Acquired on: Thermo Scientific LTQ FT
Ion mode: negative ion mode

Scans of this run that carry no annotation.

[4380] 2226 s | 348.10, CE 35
{207.02, 91%} {208.01, 3%} {278.82, 2%} {290.96, 24%} {304.01, 100%} {304.97, 4%}

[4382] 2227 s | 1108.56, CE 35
{1062.27, 100%}

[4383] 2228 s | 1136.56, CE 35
{1090.25, 100%}

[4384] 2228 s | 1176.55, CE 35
{1062.30, 2%} {1130.10, 100%}

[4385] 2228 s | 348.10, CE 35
{206.98, 100%} {208.08, 3%} {290.83, 25%} {304.02, 93%} {305.13, 5%}

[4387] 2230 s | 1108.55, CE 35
{1062.24, 100%}

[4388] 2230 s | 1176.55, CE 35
{1130.15, 100%}

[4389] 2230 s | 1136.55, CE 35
{1090.29, 100%}

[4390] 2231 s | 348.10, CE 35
{207.03, 100%} {208.04, 4%} {278.91, 2%} {290.92, 26%} {303.98, 99%} {304.97, 6%}

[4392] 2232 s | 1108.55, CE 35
{1062.23, 100%}

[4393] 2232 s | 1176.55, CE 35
{1130.12, 100%}

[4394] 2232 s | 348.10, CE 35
{206.98, 98%} {208.03, 4%} {278.82, 2%} {290.90, 27%} {304.01, 100%} {305.02, 6%}

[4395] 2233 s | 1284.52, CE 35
{900.36, 8%} {901.33, 3%} {1062.27, 100%} {1063.33, 35%} {1064.37, 11%}

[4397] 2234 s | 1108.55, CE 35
{1062.30, 100%}

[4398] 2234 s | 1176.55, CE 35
{1130.12, 100%}

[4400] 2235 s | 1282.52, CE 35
{900.33, 9%} {1062.26, 100%} {1063.36, 14%}

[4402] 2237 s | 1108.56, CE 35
{1062.20, 100%}

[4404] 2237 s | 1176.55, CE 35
{1130.13, 100%}

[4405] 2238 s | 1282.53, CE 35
{900.39, 10%} {901.30, 3%} {1062.33, 100%} {1063.39, 14%}

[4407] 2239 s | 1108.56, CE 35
{1060.22, 2%} {1062.25, 100%}

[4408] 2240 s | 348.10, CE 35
{206.99, 98%} {208.11, 3%} {278.91, 2%} {290.87, 24%} {303.98, 100%} {305.10, 4%}

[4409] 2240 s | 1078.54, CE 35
{1030.37, 3%} {1032.27, 100%}

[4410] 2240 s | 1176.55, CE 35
{1128.19, 4%} {1129.17, 4%} {1130.14, 100%}

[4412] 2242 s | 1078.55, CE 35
{1032.24, 100%}

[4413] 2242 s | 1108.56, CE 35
{1060.28, 5%} {1062.29, 100%}

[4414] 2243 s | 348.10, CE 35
{206.96, 98%} {208.10, 4%} {278.84, 3%} {290.95, 21%} {304.06, 100%} {305.14, 6%}

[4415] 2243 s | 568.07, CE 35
{206.95, 25%} {304.15, 17%} {324.64, 3%} {347.92, 100%} {349.11, 3%} {500.68, 7%} {521.31, 3%} {522.06, 3%} {523.08, 5%} {549.07, 2%}

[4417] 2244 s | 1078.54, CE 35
{1032.28, 100%}

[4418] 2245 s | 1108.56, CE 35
{1032.39, 3%} {1060.34, 11%} {1061.56, 11%} {1062.26, 100%}

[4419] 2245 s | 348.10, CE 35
{206.94, 100%} {208.09, 3%} {290.81, 25%} {304.01, 100%} {305.00, 5%}
